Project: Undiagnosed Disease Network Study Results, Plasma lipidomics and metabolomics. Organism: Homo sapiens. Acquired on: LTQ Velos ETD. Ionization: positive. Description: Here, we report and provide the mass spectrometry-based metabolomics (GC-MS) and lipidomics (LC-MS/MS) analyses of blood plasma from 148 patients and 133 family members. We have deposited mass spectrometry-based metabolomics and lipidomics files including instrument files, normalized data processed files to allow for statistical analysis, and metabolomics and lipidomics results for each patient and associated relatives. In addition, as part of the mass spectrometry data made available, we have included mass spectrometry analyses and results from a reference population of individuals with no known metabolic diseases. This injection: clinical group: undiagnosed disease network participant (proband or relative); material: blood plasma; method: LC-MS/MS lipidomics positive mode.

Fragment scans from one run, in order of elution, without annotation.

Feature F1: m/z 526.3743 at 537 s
	[184.0024, 41]
	[184.9943, 15]
	[186.0004, 9]
	[506.3111, 4]
	[507.2894, 67]
	[508.2816, 100]

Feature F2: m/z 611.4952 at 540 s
	[355.2161, 4]
	[356.1248, 9]
	[361.3204, 10]
	[408.2799, 6]
	[417.2922, 33]
	[418.3826, 80]
	[435.3311, 9]
	[442.3796, 14]
	[524.3486, 6]
	[543.5229, 4]
	[553.5562, 15]
	[555.2012, 4]
	[558.2971, 100]
	[576.4440, 12]
	[579.6635, 7]
	[593.3110, 23]
	[594.3799, 18]
	[595.5186, 7]

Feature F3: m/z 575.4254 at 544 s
	[295.1694, 20]
	[297.1888, 7]
	[387.3933, 7]
	[403.3503, 7]
	[521.3788, 9]
	[539.3865, 20]
	[557.3962, 100]

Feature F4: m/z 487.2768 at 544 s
	[146.9174, 99]
	[147.8656, 2]
	[341.3093, 100]
	[342.3095, 4]
	[346.3816, 2]
	[363.2676, 12]
	[443.2871, 33]
	[458.2207, 2]
	[468.4940, 10]
	[469.3990, 31]
	[470.3187, 3]

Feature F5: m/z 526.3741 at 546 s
	[184.0386, 25]
	[185.0312, 11]
	[186.0650, 6]
	[506.3589, 4]
	[507.3995, 19]
	[508.3838, 100]

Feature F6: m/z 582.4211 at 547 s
	[283.2790, 37]
	[353.1963, 2]
	[354.1331, 4]
	[441.8006, 8]
	[469.1485, 2]
	[470.0816, 4]
	[523.5221, 2]
	[524.3140, 79]
	[525.5357, 7]
	[526.2272, 27]
	[527.2167, 5]
	[540.3193, 2]
	[564.6927, 28]
	[565.3840, 100]

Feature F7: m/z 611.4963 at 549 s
	[151.1193, 2]
	[219.1135, 5]
	[355.3581, 3]
	[417.3284, 27]
	[418.3552, 100]
	[442.3517, 9]
	[526.2496, 13]
	[527.2792, 2]
	[553.0386, 5]
	[555.3079, 2]
	[558.2815, 89]
	[575.2828, 6]
	[576.3412, 2]
	[579.4208, 5]
	[593.4947, 4]
	[594.3036, 10]
	[597.5813, 3]

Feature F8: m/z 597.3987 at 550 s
	[163.1110, 2]
	[219.1738, 100]
	[565.3823, 18]
	[579.4353, 3]

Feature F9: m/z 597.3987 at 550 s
	[203.1292, 2]
	[219.0844, 100]
	[319.1980, 3]
	[524.1691, 3]
	[565.3137, 12]
	[579.3977, 17]
	[580.2313, 9]

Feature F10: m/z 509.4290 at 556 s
	[154.0237, 30]
	[356.2122, 100]
	[357.2149, 5]
	[448.2648, 2]
	[449.4099, 2]
	[477.3579, 2]
	[478.3005, 30]
	[479.3851, 2]
	[491.3492, 9]

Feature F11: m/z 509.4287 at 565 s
	[123.0958, 3]
	[154.0786, 27]
	[356.2549, 100]
	[357.2859, 4]
	[435.2070, 4]
	[449.3914, 3]
	[451.2674, 3]
	[473.3419, 2]
	[477.3693, 3]
	[478.3491, 27]
	[491.3391, 21]

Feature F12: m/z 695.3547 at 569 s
	[184.0701, 25]
	[339.2400, 12]
	[355.2038, 9]
	[453.3757, 15]
	[471.2464, 21]
	[575.5435, 28]
	[597.2684, 10]
	[613.2298, 19]
	[621.1810, 19]
	[635.4366, 36]
	[637.4249, 100]
	[650.6488, 10]
	[659.3671, 10]
	[661.6334, 8]
	[663.4374, 11]
	[676.5614, 12]
	[677.4804, 17]
	[678.5342, 11]

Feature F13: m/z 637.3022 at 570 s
	[183.9981, 2]
	[200.1020, 5]
	[336.9836, 13]
	[356.2807, 3]
	[363.1453, 3]
	[392.9975, 38]
	[413.0580, 4]
	[449.1892, 3]
	[469.1134, 8]
	[525.0997, 16]
	[581.1750, 100]
	[619.3339, 4]

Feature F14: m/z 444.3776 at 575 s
	[310.3239, 51]
	[311.2445, 40]
	[315.3068, 16]
	[332.2011, 12]
	[346.2342, 15]
	[353.2372, 14]
	[359.9693, 19]
	[363.0540, 25]
	[384.1660, 18]
	[386.2331, 13]
	[387.2129, 16]
	[394.2791, 17]
	[408.0704, 12]
	[409.3477, 12]
	[411.3642, 15]
	[412.3711, 100]
	[426.3382, 97]
	[427.1054, 31]

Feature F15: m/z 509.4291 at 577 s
	[123.1283, 2]
	[154.0699, 28]
	[180.9718, 3]
	[240.0489, 3]
	[356.2587, 100]
	[357.3051, 4]
	[449.2419, 3]
	[451.2490, 2]
	[478.3782, 30]
	[491.2917, 13]

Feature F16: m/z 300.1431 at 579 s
	[81.1159, 7]
	[111.1120, 9]
	[152.9215, 6]
	[159.0665, 8]
	[198.2054, 16]
	[199.1105, 18]
	[240.2441, 10]
	[240.9267, 9]
	[254.1920, 7]
	[257.1399, 12]
	[264.3145, 9]
	[267.2434, 5]
	[270.2048, 9]
	[282.1185, 80]
	[283.3432, 100]

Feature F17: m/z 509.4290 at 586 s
	[123.1297, 3]
	[154.0692, 17]
	[356.2700, 65]
	[357.3305, 3]
	[449.3458, 3]
	[473.4754, 2]
	[477.5032, 2]
	[478.3766, 15]
	[479.4104, 2]
	[490.5050, 2]
	[491.3830, 10]
	[509.4277, 100]

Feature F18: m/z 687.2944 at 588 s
	[198.9918, 18]
	[239.0462, 2]
	[331.0852, 21]
	[387.1479, 61]
	[519.1085, 13]
	[575.1713, 73]
	[631.2337, 100]
	[687.2961, 24]

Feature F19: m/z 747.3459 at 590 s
	[547.0480, 3]
	[548.2421, 2]
	[665.4016, 2]
	[687.3167, 12]
	[688.2358, 37]
	[689.1887, 100]
	[703.3110, 3]
	[711.1331, 3]
	[729.2115, 12]
	[730.1202, 5]

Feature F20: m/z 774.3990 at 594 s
	[160.8618, 3]
	[184.0729, 5]
	[232.1057, 3]
	[239.0428, 3]
	[311.7193, 3]
	[331.0867, 5]
	[387.1476, 31]
	[419.6548, 3]
	[472.2012, 3]
	[495.6673, 4]
	[505.1739, 4]
	[519.1044, 6]
	[575.1717, 34]
	[631.2328, 100]
	[649.8531, 3]
	[658.4454, 5]
	[680.7730, 4]
	[687.2955, 60]

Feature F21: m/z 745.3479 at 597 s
	[183.9827, 10]
	[313.2887, 2]
	[622.4760, 3]
	[625.4633, 4]
	[629.2387, 6]
	[660.3254, 5]
	[663.2230, 10]
	[685.3472, 22]
	[686.6398, 19]
	[687.2519, 100]
	[726.7039, 4]
	[727.4713, 13]
	[728.4481, 9]

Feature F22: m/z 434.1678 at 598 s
	[237.0201, 34]
	[385.0336, 100]
	[415.3351, 3]
	[416.8715, 24]

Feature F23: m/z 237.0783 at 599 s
	[81.0165, 4]
	[104.0801, 100]
	[119.1064, 5]
	[122.0178, 4]
	[140.0958, 6]
	[141.0623, 4]
	[147.1157, 4]
	[160.0535, 3]
	[165.1130, 2]
	[172.0028, 16]
	[181.1891, 4]
	[195.8615, 5]
	[201.1366, 3]
	[208.9448, 4]
	[218.1471, 7]
	[219.2077, 54]
	[224.2282, 2]

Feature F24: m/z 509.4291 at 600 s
	[123.1389, 4]
	[154.0590, 29]
	[167.9848, 4]
	[356.2411, 100]
	[357.2508, 8]
	[395.3754, 3]
	[449.2457, 10]
	[473.4035, 4]
	[478.3764, 26]
	[479.4443, 2]
	[490.7719, 3]
	[491.4310, 17]

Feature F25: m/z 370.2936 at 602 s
	[81.0799, 8]
	[98.0610, 11]
	[121.0647, 3]
	[123.0347, 100]
	[135.0618, 4]
	[139.0935, 3]
	[147.0580, 3]
	[149.1635, 3]
	[154.1897, 49]
	[199.0499, 33]
	[217.0331, 10]
	[234.2859, 3]
	[257.2299, 4]
	[311.3894, 10]
	[337.4156, 7]
	[338.3247, 3]
	[339.2798, 12]
	[352.2929, 4]

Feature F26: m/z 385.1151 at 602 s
	[147.0651, 3]
	[149.0445, 9]
	[163.0602, 100]
	[181.0708, 13]
	[237.0794, 5]
	[281.0505, 27]
	[297.0454, 5]
	[299.0606, 11]
	[324.3251, 3]
	[385.1180, 3]

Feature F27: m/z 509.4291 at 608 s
	[123.0865, 3]
	[154.0803, 30]
	[349.2996, 2]
	[356.2605, 100]
	[357.3396, 4]
	[367.2857, 5]
	[395.2810, 9]
	[449.3487, 6]
	[451.3746, 2]
	[459.3428, 4]
	[473.5246, 3]
	[478.4623, 28]
	[479.3880, 2]
	[491.4334, 36]

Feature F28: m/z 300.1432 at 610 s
	[106.0262, 7]
	[130.0331, 7]
	[158.9168, 8]
	[172.1515, 23]
	[183.0551, 16]
	[198.9425, 20]
	[226.1394, 19]
	[227.2584, 5]
	[240.2631, 5]
	[242.1082, 41]
	[245.0997, 9]
	[254.9896, 10]
	[257.2772, 4]
	[264.2184, 58]
	[272.2990, 8]
	[282.1884, 100]
	[283.1303, 58]

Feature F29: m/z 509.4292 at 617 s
	[154.0898, 34]
	[351.3023, 2]
	[356.2397, 100]
	[357.2554, 3]
	[449.3894, 2]
	[477.4382, 3]
	[478.3547, 29]
	[490.4855, 4]
	[491.4709, 11]

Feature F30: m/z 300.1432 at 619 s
	[80.9929, 9]
	[105.9880, 14]
	[124.0716, 17]
	[132.1224, 9]
	[134.9857, 16]
	[146.0188, 15]
	[164.9560, 7]
	[182.0020, 8]
	[199.0110, 23]
	[200.0630, 14]
	[227.2346, 7]
	[241.0429, 44]
	[258.2436, 10]
	[265.3208, 16]
	[270.3266, 11]
	[277.0863, 24]
	[281.2987, 7]
	[283.2015, 100]

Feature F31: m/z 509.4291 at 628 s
	[123.0806, 4]
	[154.0249, 28]
	[335.1999, 4]
	[349.2571, 3]
	[351.2736, 2]
	[356.2107, 100]
	[357.2907, 4]
	[367.1729, 5]
	[393.3040, 13]
	[441.3563, 2]
	[449.2420, 3]
	[459.3191, 6]
	[473.3287, 7]
	[477.3126, 10]
	[478.4093, 32]
	[479.3418, 2]
	[490.6739, 3]
	[491.3478, 53]

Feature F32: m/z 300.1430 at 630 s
	[95.0034, 6]
	[106.0302, 16]
	[124.0807, 6]
	[149.1965, 4]
	[159.1214, 8]
	[160.0445, 9]
	[173.1098, 15]
	[186.9767, 5]
	[199.0495, 41]
	[200.0157, 28]
	[204.2583, 8]
	[220.1685, 8]
	[225.0971, 5]
	[243.2037, 14]
	[255.9111, 10]
	[272.1904, 27]
	[282.0850, 100]
	[283.1281, 77]

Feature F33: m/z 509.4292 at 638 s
	[123.0915, 3]
	[154.0704, 31]
	[356.2567, 100]
	[357.2966, 4]
	[393.3316, 3]
	[459.3357, 4]
	[473.4570, 2]
	[477.4150, 10]
	[478.3833, 27]
	[479.4593, 3]
	[491.3438, 18]

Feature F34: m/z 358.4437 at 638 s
	[357.4381, 27]
	[358.1494, 1]
	[358.1854, 1]
	[358.2848, 4]
	[358.3563, 1]
	[358.4442, 100]

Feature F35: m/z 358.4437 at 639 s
	[87.1220, 8]
	[123.1337, 32]
	[151.1441, 8]
	[211.1359, 19]
	[223.0517, 9]
	[229.0245, 10]
	[255.1905, 19]
	[270.2401, 14]
	[273.0570, 6]
	[296.2266, 11]
	[297.7095, 22]
	[300.1509, 40]
	[301.0352, 35]
	[312.0517, 19]
	[316.3479, 19]
	[327.2006, 15]
	[340.3852, 61]
	[341.2884, 100]

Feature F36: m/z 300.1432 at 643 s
	[81.0546, 4]
	[122.9974, 9]
	[144.9999, 5]
	[147.0701, 12]
	[199.0963, 11]
	[200.1115, 17]
	[240.0351, 100]
	[242.1433, 15]
	[243.2397, 17]
	[254.1964, 11]
	[257.0945, 12]
	[272.3318, 7]
	[282.2438, 97]
	[283.2271, 69]

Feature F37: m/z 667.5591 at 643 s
	[100.0928, 35]
	[107.8920, 35]
	[150.1714, 33]
	[164.9194, 58]
	[184.0734, 100]
	[197.1507, 34]
	[233.8630, 34]
	[309.2076, 46]
	[321.2746, 36]
	[349.0888, 43]
	[401.1759, 33]
	[479.9479, 34]
	[546.1993, 31]
	[578.1860, 37]
	[608.3221, 40]

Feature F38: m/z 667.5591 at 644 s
	[183.9312, 19]
	[309.2122, 16]
	[368.3213, 15]
	[383.2063, 17]
	[435.2335, 17]
	[483.5261, 15]
	[569.4951, 56]
	[583.1944, 19]
	[606.2927, 22]
	[607.3625, 23]
	[609.3707, 60]
	[610.2500, 74]
	[613.4872, 18]
	[623.3513, 15]
	[631.3293, 18]
	[649.3876, 100]
	[650.4819, 23]
	[665.3735, 16]

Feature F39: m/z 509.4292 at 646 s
	[123.0693, 3]
	[154.0257, 28]
	[355.3365, 2]
	[356.1977, 100]
	[357.2253, 4]
	[441.2762, 4]
	[449.3652, 3]
	[459.3060, 4]
	[477.2903, 10]
	[478.3011, 26]
	[479.4086, 3]
	[491.2505, 22]

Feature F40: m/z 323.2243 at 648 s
	[150.9947, 11]
	[161.1620, 21]
	[165.0909, 15]
	[182.2308, 16]
	[192.1070, 14]
	[205.0937, 17]
	[223.1720, 9]
	[224.1078, 14]
	[226.2589, 9]
	[235.8386, 14]
	[247.2668, 11]
	[265.3002, 12]
	[266.3130, 12]
	[277.1464, 29]
	[299.1147, 14]
	[304.3094, 15]
	[305.1603, 100]
	[306.1934, 36]

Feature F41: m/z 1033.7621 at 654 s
	[91.9248, 5]
	[260.9973, 6]
	[287.1325, 5]
	[344.9815, 5]
	[425.7399, 7]
	[477.2477, 6]
	[534.7092, 5]
	[541.4265, 6]
	[642.4589, 7]
	[685.4581, 20]
	[721.4522, 6]
	[758.0005, 6]
	[775.2126, 6]
	[845.6640, 5]
	[879.7453, 6]
	[997.6918, 100]

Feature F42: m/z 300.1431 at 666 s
	[107.9090, 12]
	[145.0295, 14]
	[196.2187, 12]
	[200.2195, 15]
	[215.1335, 7]
	[230.2173, 7]
	[240.1245, 35]
	[241.1134, 11]
	[242.0126, 57]
	[242.9225, 57]
	[243.8731, 12]
	[254.1181, 20]
	[256.0034, 13]
	[258.1985, 11]
	[268.1433, 14]
	[272.1340, 78]
	[282.2870, 55]
	[283.2831, 100]

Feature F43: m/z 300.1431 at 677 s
	[80.9989, 7]
	[83.0007, 12]
	[97.0718, 9]
	[114.8389, 8]
	[134.1188, 8]
	[143.0588, 7]
	[160.0582, 5]
	[166.1646, 15]
	[200.1130, 46]
	[202.1805, 34]
	[240.0886, 28]
	[241.0561, 20]
	[257.1659, 11]
	[259.3070, 7]
	[283.3271, 100]

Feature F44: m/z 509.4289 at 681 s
	[123.0679, 5]
	[154.0599, 28]
	[356.2158, 100]
	[357.2413, 4]
	[449.2650, 3]
	[477.5007, 3]
	[478.4414, 26]
	[479.4234, 2]
	[491.3922, 7]

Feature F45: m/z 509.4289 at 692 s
	[123.0338, 4]
	[154.0420, 24]
	[356.1734, 100]
	[357.2310, 4]
	[397.0154, 2]
	[478.2363, 28]
	[479.4085, 3]
	[491.3715, 6]

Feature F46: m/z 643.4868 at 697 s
	[126.0718, 36]
	[257.2933, 34]
	[339.1881, 93]
	[341.2048, 100]
	[355.8766, 39]
	[367.1895, 34]
	[523.8024, 47]

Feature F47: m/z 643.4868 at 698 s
	[339.0247, 56]
	[341.1656, 40]
	[377.3225, 26]
	[475.1866, 29]
	[525.6876, 23]
	[541.4517, 25]
	[558.4348, 42]
	[561.0396, 27]
	[569.0732, 35]
	[583.2090, 94]
	[585.2972, 63]
	[597.4016, 20]
	[599.2640, 18]
	[600.2930, 19]
	[611.4037, 44]
	[613.0742, 32]
	[625.3006, 37]
	[626.4058, 100]

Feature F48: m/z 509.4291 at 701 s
	[123.0883, 3]
	[154.1125, 30]
	[356.2288, 100]
	[357.2589, 4]
	[449.2793, 2]
	[478.3929, 30]
	[491.3145, 4]
	[492.4329, 2]

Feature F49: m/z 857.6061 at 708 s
	[367.2393, 14]
	[521.4343, 15]
	[522.2426, 14]
	[617.3935, 12]
	[625.5027, 17]
	[643.4303, 20]
	[681.5168, 18]
	[683.4286, 19]
	[717.3794, 18]
	[741.2328, 42]
	[771.6330, 27]
	[772.2925, 57]
	[775.2941, 57]
	[797.4606, 20]
	[799.3991, 100]
	[801.4052, 58]
	[821.4007, 14]
	[839.7144, 27]

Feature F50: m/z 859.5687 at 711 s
	[597.3441, 17]
	[683.4384, 19]
	[741.2787, 18]
	[743.4163, 39]
	[761.3771, 19]
	[774.1819, 14]
	[775.1934, 35]
	[776.9016, 17]
	[777.5083, 36]
	[778.3641, 20]
	[790.2584, 16]
	[799.2490, 63]
	[800.5840, 45]
	[801.4668, 100]
	[802.4126, 16]
	[815.4264, 19]
	[841.3679, 60]
	[842.5970, 24]

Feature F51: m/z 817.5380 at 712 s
	[219.0656, 11]
	[327.1710, 11]
	[328.1892, 10]
	[430.1725, 2]
	[541.2379, 11]
	[542.2964, 25]
	[557.1542, 8]
	[558.1816, 14]
	[560.2909, 3]
	[576.1443, 100]
	[632.1461, 100]
	[652.2803, 3]
	[669.4414, 6]
	[670.3220, 14]
	[687.5493, 7]
	[688.3129, 20]
	[799.5775, 10]
	[800.4467, 57]

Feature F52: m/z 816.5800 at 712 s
	[215.1682, 3]
	[327.2063, 33]
	[429.2899, 8]
	[541.3319, 56]
	[557.2305, 33]
	[559.3126, 5]
	[651.3784, 7]
	[669.2766, 29]
	[687.3260, 16]
	[798.2316, 6]
	[799.4455, 100]

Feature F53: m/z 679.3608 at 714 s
	[272.8708, 8]
	[291.2622, 6]
	[399.0470, 9]
	[561.4382, 7]
	[562.5227, 4]
	[563.1670, 5]
	[589.3985, 5]
	[593.8544, 6]
	[594.6996, 9]
	[597.3097, 12]
	[619.3361, 100]
	[620.4319, 22]
	[621.4056, 64]
	[622.1769, 5]
	[635.0054, 4]
	[643.2394, 15]
	[661.3073, 29]
	[662.4107, 30]

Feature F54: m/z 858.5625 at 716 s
	[250.2547, 10]
	[516.1656, 7]
	[541.4793, 12]
	[559.8237, 8]
	[626.1811, 10]
	[718.5130, 11]
	[740.3090, 13]
	[742.4928, 24]
	[756.1890, 7]
	[773.1245, 100]
	[774.3276, 15]
	[798.3721, 40]
	[799.5352, 13]
	[800.5718, 20]
	[814.5964, 11]
	[819.4388, 26]
	[840.3052, 8]
	[841.2629, 16]

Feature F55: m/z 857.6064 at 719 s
	[499.2960, 11]
	[557.3596, 12]
	[597.3505, 11]
	[669.2391, 11]
	[683.4615, 19]
	[712.5086, 16]
	[721.2963, 12]
	[736.3769, 13]
	[741.2645, 44]
	[772.4286, 25]
	[773.3385, 13]
	[775.5089, 27]
	[797.3795, 100]
	[799.1578, 48]
	[810.8160, 12]
	[813.3174, 10]
	[814.7269, 15]
	[839.4524, 29]

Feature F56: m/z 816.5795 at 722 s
	[327.1543, 32]
	[429.1409, 5]
	[541.2767, 55]
	[557.1795, 30]
	[559.2139, 6]
	[651.2341, 8]
	[669.1887, 28]
	[687.2628, 16]
	[797.8611, 3]
	[799.3348, 100]

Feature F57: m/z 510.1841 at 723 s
	[154.1008, 16]
	[155.1871, 2]
	[237.0380, 19]
	[238.0439, 9]
	[239.0861, 14]
	[313.1210, 3]
	[356.3261, 52]
	[357.3542, 18]
	[459.9737, 6]
	[461.1304, 100]
	[478.3359, 16]
	[479.4926, 6]
	[493.4084, 2]

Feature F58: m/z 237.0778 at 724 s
	[83.0491, 5]
	[105.0689, 10]
	[111.1514, 7]
	[125.1008, 8]
	[134.9460, 5]
	[140.1335, 34]
	[149.1032, 6]
	[159.1520, 5]
	[163.8442, 6]
	[166.9675, 18]
	[172.0699, 5]
	[177.1945, 15]
	[179.1426, 7]
	[187.1450, 4]
	[195.1894, 13]
	[195.9912, 10]
	[205.1287, 9]
	[219.2585, 100]

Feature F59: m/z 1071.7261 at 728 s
	[327.2482, 51]
	[429.2390, 33]
	[541.3509, 26]
	[771.5400, 67]
	[878.2199, 39]
	[910.8569, 25]
	[929.6820, 46]
	[935.2379, 34]
	[983.4696, 23]
	[986.2798, 72]
	[987.1476, 26]
	[990.1917, 30]
	[995.9913, 23]
	[1010.9033, 33]
	[1012.8070, 100]
	[1013.7191, 82]
	[1035.4781, 46]
	[1053.6449, 58]

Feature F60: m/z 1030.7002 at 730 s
	[327.1716, 33]
	[429.1409, 22]
	[541.2950, 72]
	[557.1949, 26]
	[559.2564, 3]
	[643.2700, 16]
	[651.3685, 4]
	[669.2734, 10]
	[753.3990, 4]
	[755.4016, 100]
	[771.2740, 56]
	[773.2819, 7]
	[864.5834, 4]
	[865.4669, 19]
	[883.4078, 45]
	[901.3521, 6]
	[1012.8875, 10]
	[1013.5601, 36]

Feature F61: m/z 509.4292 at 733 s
	[123.0599, 3]
	[154.0604, 28]
	[356.2838, 100]
	[357.2036, 3]
	[460.1653, 5]
	[478.3162, 24]
	[479.3631, 5]
	[491.4579, 5]
	[492.4540, 3]

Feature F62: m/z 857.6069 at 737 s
	[429.3179, 41]
	[479.3184, 26]
	[597.4997, 20]
	[632.3494, 21]
	[682.6000, 26]
	[738.6223, 39]
	[741.1672, 50]
	[771.9694, 35]
	[773.1535, 32]
	[775.2784, 34]
	[797.4232, 100]
	[798.5725, 48]
	[799.4563, 77]
	[813.4361, 30]
	[822.2181, 25]
	[823.7735, 22]
	[834.2447, 25]
	[839.5564, 42]

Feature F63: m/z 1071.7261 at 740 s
	[517.2797, 29]
	[709.3700, 25]
	[836.2150, 33]
	[877.5528, 25]
	[901.3970, 24]
	[953.4323, 31]
	[954.1833, 41]
	[973.7040, 25]
	[986.2296, 60]
	[987.1481, 86]
	[989.3977, 61]
	[1013.6072, 100]
	[1035.5549, 48]
	[1036.7279, 24]
	[1040.5647, 35]
	[1041.2124, 23]
	[1053.5150, 56]
	[1054.2070, 44]

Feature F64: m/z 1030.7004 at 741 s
	[101.0592, 12]
	[111.0436, 39]
	[129.0543, 28]
	[147.0652, 5]
	[179.1065, 6]
	[197.1168, 19]
	[215.1271, 95]
	[283.1897, 8]
	[327.2518, 100]
	[343.1747, 3]
	[411.2363, 8]
	[429.2468, 54]
	[539.2781, 2]
	[541.3713, 30]
	[557.2950, 5]
	[643.3665, 7]
	[669.4242, 2]
	[755.4914, 6]

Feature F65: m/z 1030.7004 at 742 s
	[327.2211, 32]
	[429.2794, 18]
	[541.3146, 72]
	[557.1918, 29]
	[559.3694, 3]
	[643.3273, 14]
	[651.4167, 3]
	[669.3569, 8]
	[753.3935, 3]
	[755.4354, 100]
	[771.3574, 50]
	[773.5659, 4]
	[865.4465, 17]
	[883.4333, 50]
	[901.4004, 5]
	[945.0716, 3]
	[1012.3781, 5]
	[1013.5818, 36]

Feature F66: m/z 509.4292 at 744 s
	[123.1056, 4]
	[154.1416, 27]
	[356.3112, 100]
	[357.3082, 3]
	[449.1922, 2]
	[478.4012, 21]
	[491.3627, 3]

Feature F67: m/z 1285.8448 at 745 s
	[429.2700, 35]
	[625.3687, 42]
	[643.3510, 57]
	[771.5798, 37]
	[883.4655, 75]
	[969.7257, 63]
	[985.3488, 37]
	[1122.7971, 49]
	[1142.1628, 42]
	[1149.3418, 49]
	[1169.5768, 57]
	[1200.3146, 75]
	[1201.2885, 77]
	[1204.1116, 57]
	[1224.8312, 83]
	[1227.5299, 100]
	[1249.5332, 40]
	[1267.4371, 63]

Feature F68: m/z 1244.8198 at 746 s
	[101.0591, 14]
	[111.0435, 36]
	[129.0542, 27]
	[147.0648, 4]
	[179.1060, 8]
	[197.1167, 18]
	[215.1270, 100]
	[283.1891, 12]
	[301.1979, 3]
	[327.2516, 83]
	[343.1736, 4]
	[411.2361, 10]
	[429.2467, 61]
	[539.2812, 7]
	[541.3708, 31]
	[557.2927, 9]
	[643.3666, 12]
	[755.4905, 11]

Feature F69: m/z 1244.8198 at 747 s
	[327.2398, 27]
	[429.2024, 21]
	[541.4146, 46]
	[557.2512, 15]
	[643.3499, 26]
	[753.4395, 5]
	[755.5302, 82]
	[771.3689, 39]
	[857.4533, 22]
	[865.5113, 11]
	[883.5260, 17]
	[967.5193, 7]
	[969.5867, 100]
	[985.4630, 44]
	[1079.5673, 23]
	[1097.5731, 36]
	[1227.0742, 8]
	[1227.8782, 14]

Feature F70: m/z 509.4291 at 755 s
	[123.0502, 3]
	[154.0921, 29]
	[356.3160, 100]
	[357.3445, 6]
	[369.3511, 2]
	[478.4311, 30]
	[491.3382, 5]
	[492.5068, 4]

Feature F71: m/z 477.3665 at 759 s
	[129.0315, 3]
	[133.0241, 2]
	[283.3318, 3]
	[321.3797, 4]
	[343.0331, 3]
	[357.2648, 2]
	[360.8514, 2]
	[362.2455, 4]
	[390.6745, 3]
	[416.0654, 2]
	[417.2930, 9]
	[419.1792, 13]
	[435.3928, 2]
	[441.2719, 11]
	[445.3760, 6]
	[459.2598, 24]
	[460.3560, 100]
	[468.8962, 2]

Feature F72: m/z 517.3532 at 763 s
	[109.1013, 18]
	[112.0195, 9]
	[147.8464, 10]
	[237.2846, 10]
	[245.9225, 9]
	[331.1201, 100]
	[349.1319, 49]
	[369.2900, 11]
	[378.2581, 11]
	[457.4023, 18]
	[467.3855, 42]
	[481.3968, 16]
	[485.3963, 15]
	[486.5648, 12]
	[499.4076, 53]
	[499.4607, 27]

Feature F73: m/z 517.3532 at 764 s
	[303.3422, 3]
	[321.2791, 3]
	[331.1474, 9]
	[375.3179, 5]
	[387.3744, 4]
	[391.0133, 6]
	[401.1970, 6]
	[419.1940, 4]
	[431.6678, 5]
	[433.1715, 4]
	[449.4093, 6]
	[457.3630, 7]
	[458.7846, 4]
	[467.4143, 21]
	[481.4088, 18]
	[485.3680, 8]
	[499.4117, 100]
	[500.3146, 4]

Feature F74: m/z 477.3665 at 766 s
	[123.0696, 3]
	[144.9114, 3]
	[226.2367, 3]
	[264.3333, 5]
	[356.4113, 3]
	[362.3779, 3]
	[392.8903, 4]
	[417.2470, 9]
	[418.1067, 3]
	[419.0840, 9]
	[423.2346, 3]
	[427.3994, 7]
	[433.3697, 5]
	[441.2885, 5]
	[445.4036, 11]
	[458.3160, 6]
	[459.3069, 27]
	[460.2102, 100]
